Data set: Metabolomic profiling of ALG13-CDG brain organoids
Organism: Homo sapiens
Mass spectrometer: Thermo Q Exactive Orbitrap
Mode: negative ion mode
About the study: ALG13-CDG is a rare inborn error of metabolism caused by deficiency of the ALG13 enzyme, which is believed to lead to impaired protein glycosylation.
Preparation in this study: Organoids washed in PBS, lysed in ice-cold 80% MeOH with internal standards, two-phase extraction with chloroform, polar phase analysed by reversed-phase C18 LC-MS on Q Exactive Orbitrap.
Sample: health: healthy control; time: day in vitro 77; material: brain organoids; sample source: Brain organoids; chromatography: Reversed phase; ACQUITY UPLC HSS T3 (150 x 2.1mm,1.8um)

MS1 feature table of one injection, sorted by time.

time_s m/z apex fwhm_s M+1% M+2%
60 373.010 2.2e6 20 11 -
61 650.967 6.1e5 16 - -
62 388.984 1.6e6 19 - -
62 716.041 8.5e5 10 - -
62 896.017 6.6e5 9 - -
62 212.075 1.1e7 10 - -
62 307.026 9.8e5 12 - -
62 911.990 7.6e5 8 - -
62 568.965 6.8e5 13 - -
62 600.952 6.5e5 8 - -
63 127.997 1.3e6 18 - -
63 306.981 1.3e6 21 - -
63 552.991 1.0e6 16 - -
63 821.000 9.9e5 7 35 -
63 696.930 8.4e5 7 19 30
63 169.048 8.3e5 21 - -
63 951.988 7.0e5 6 39 -
63 155.033 5.9e5 14 - -
63 254.968 5.9e5 18 - -
63 862.000 5.7e5 6 45 -
63 404.958 4.9e5 18 - -
63 238.994 7.3e6 18 7 8
63 746.985 6.2e6 8 22 12
63 336.970 5.3e6 14 9 16
63 762.959 2.5e6 7 23 24
63 470.988 1.4e6 18 - -
63 1008.962 7.9e5 8 38 22
63 778.932 6.9e5 7 - -
63 716.996 6.8e5 11 - -
63 779.999 6.6e5 6 51 -
63 942.935 6.5e5 9 30 36
63 738.998 6.2e5 6 50 -
63 860.934 6.1e5 7 28 33
63 614.928 5.1e5 7 - -
64 649.009 1.2e7 8 18 6
64 551.032 1.2e7 9 14 4
64 582.981 1.2e7 8 15 13
64 500.977 1.1e7 9 13 13
64 418.973 1.0e7 11 11 13
64 664.983 9.4e6 8 18 14
64 731.011 8.0e6 8 21 7
64 828.987 4.6e6 8 24 15
64 680.957 3.6e6 7 18 21
64 598.954 3.5e6 7 16 -
64 910.988 2.9e6 8 - -
64 516.951 2.1e6 9 15 22
64 434.948 1.3e6 11 14 25
64 455.013 1.2e6 19 - -
64 537.017 7.8e5 18 18 -
64 836.973 7.2e5 6 38 -
64 787.986 6.7e5 6 46 -
64 486.962 6.6e5 17 - -
64 918.974 6.5e5 6 57 -
64 795.972 5.9e5 6 48 -
64 869.987 5.8e5 6 55 -
64 959.975 5.6e5 5 49 -
64 877.974 5.4e5 6 54 -
64 633.035 6.5e6 9 18 4
64 715.038 4.0e6 10 - -
64 158.989 1.8e6 20 - -
64 926.961 1.6e6 8 31 27
64 992.988 1.1e6 9 - -
64 255.107 1.0e6 16 - -
64 634.994 7.9e5 11 17 -
64 903.001 6.2e5 7 77 -
64 184.136 5.4e5 9 - -
64 619.020 5.3e5 17 - -
64 489.085 5.1e5 9 - -
64 697.997 5.1e5 6 52 -
65 813.013 4.6e6 9 25 9
65 145.098 3.0e6 20 - -
65 895.014 2.4e6 9 - -
65 227.101 2.3e6 12 10 -
65 173.104 2.3e6 10 7 -
65 844.960 2.0e6 9 28 -
65 797.039 1.8e6 10 - -
65 309.104 8.1e5 18 - -
65 879.041 8.0e5 10 30 -
65 944.001 7.2e5 7 - -
65 337.110 5.2e5 10 - -
66 977.015 1.1e6 9 34 -
66 391.107 8.4e5 10 15 -
66 473.111 6.8e5 9 - -
66 263.097 3.1e6 5 16 -
67 236.065 1.6e6 7 - -
71 119.035 3.5e6 31 - -
76 142.975 7.7e5 26 - -
77 142.020 7.0e6 5 - -
77 497.957 1.6e6 13 10 10
77 415.953 1.2e6 12 8 7
77 480.985 7.9e5 13 - -
77 481.983 2.6e6 13 - -
77 496.959 5.9e5 13 - -
78 399.979 2.3e6 11 10 -
79 317.976 5.2e6 8 8 1
79 119.035 3.4e6 4 - -
79 398.981 1.0e6 12 - -
79 333.950 7.6e5 11 7 -
79 221.958 6.6e5 3 - -
79 414.955 5.3e5 10 - -
79 316.978 2.5e6 8 7 39
79 314.978 5.0e5 10 - -
80 116.929 8.5e6 4 - -
80 154.062 3.9e6 9 7 -
80 303.960 6.2e5 7 - -
80 332.952 5.0e5 8 - -
81 235.973 1.7e7 11 1 2
81 232.975 2.6e6 11 6 3
81 177.968 5.7e5 9 - -
81 234.976 1.2e7 11 6 38
81 102.056 5.0e6 2 - -
81 249.978 2.6e6 12 7 -
81 207.967 1.0e6 13 - -
81 221.958 9.1e5 7 - -
81 159.939 5.3e5 7 - -
82 158.939 4.3e6 9 2 3
82 94.030 1.1e6 49 - -
82 208.950 7.3e5 11 - -
82 238.969 6.2e5 11 - -
83 361.018 8.1e5 5 11 -
83 265.000 7.1e5 5 9 -
84 184.059 1.0e7 4 7 1
84 115.921 5.0e6 14 - -
84 121.030 2.1e6 48 - -
84 200.033 1.8e6 4 6 -
84 130.944 1.8e6 15 - -
84 170.044 1.2e6 5 - -
84 266.062 8.9e5 5 9 -
84 100.934 8.6e5 15 - -
84 99.926 6.5e5 17 - -
84 116.921 5.5e5 12 - -
84 279.015 6.1e6 5 8 1
84 227.101 3.7e6 4 9 -
84 322.057 2.7e6 4 12 -
84 278.017 2.6e6 5 5 36
84 201.981 1.9e6 4 - -
84 321.059 1.5e6 4 9 37
84 365.100 1.1e6 3 13 -
84 158.119 9.0e5 14 8 -
84 132.923 7.0e5 16 - -
84 276.017 6.5e5 4 - -
84 404.061 5.6e5 4 - -
84 309.104 5.1e5 3 - -
85 145.062 2.5e6 2 - -
86 282.119 2.9e6 3 10 -
86 74.025 1.9e6 2 - -
86 155.002 1.3e6 12 - -
86 291.988 1.0e6 13 - -
86 96.970 7.6e5 19 - -
86 294.026 5.8e5 3 - -
87 104.035 3.5e6 2 - -
87 156.028 2.7e6 3 4 -
87 220.119 1.9e6 4 8 -
87 250.984 1.8e6 2 6 -
87 122.025 1.6e6 46 6 -
87 146.082 6.1e5 4 - -
87 199.070 5.3e5 3 - -
87 265.995 1.0e6 3 - -
87 249.986 8.5e5 3 - -
87 186.038 8.1e5 5 - -
87 235.130 6.0e5 3 - -
88 212.075 1.2e7 23 - -
88 127.051 4.4e6 2 - -
88 227.065 2.2e6 7 - -
88 171.039 1.1e6 3 - -
88 201.049 8.1e5 3 - -
88 88.040 9.8e6 2 - -
88 128.035 5.0e6 2 - -
88 242.076 1.9e6 3 - -
88 306.166 8.6e5 4 - -
88 271.067 6.7e5 8 - -
88 243.038 5.9e5 7 - -
89 74.025 1.1e7 3 2 -
89 118.051 7.8e6 2 - -
89 221.060 3.0e6 5 8 5
89 207.044 2.8e6 5 6 5
89 272.086 2.7e6 3 8 -
89 331.127 1.8e6 3 12 -
89 266.088 8.7e5 5 13 -
89 288.060 6.3e5 3 - -
89 113.036 6.2e5 4 - -
90 254.088 1.3e7 7 8 5
90 316.116 7.1e6 5 11 -
90 131.046 5.7e6 5 4 -
90 239.016 2.8e6 3 7 9
90 361.137 2.1e6 3 12 -
90 242.080 2.1e6 5 - -
90 334.125 1.2e6 4 16 -
90 382.099 9.2e5 4 - -
90 416.140 7.8e5 6 22 -
90 250.104 7.3e5 3 - -
90 453.091 6.0e5 3 - -
90 402.164 1.4e7 3 12 2
90 313.112 8.0e6 4 11 -
90 291.130 6.7e6 3 11 -
90 286.114 2.8e6 5 12 -
90 311.109 2.0e6 6 12 -
90 329.086 1.6e6 5 11 -
90 493.120 1.3e6 3 - -
90 471.152 1.2e6 3 - -
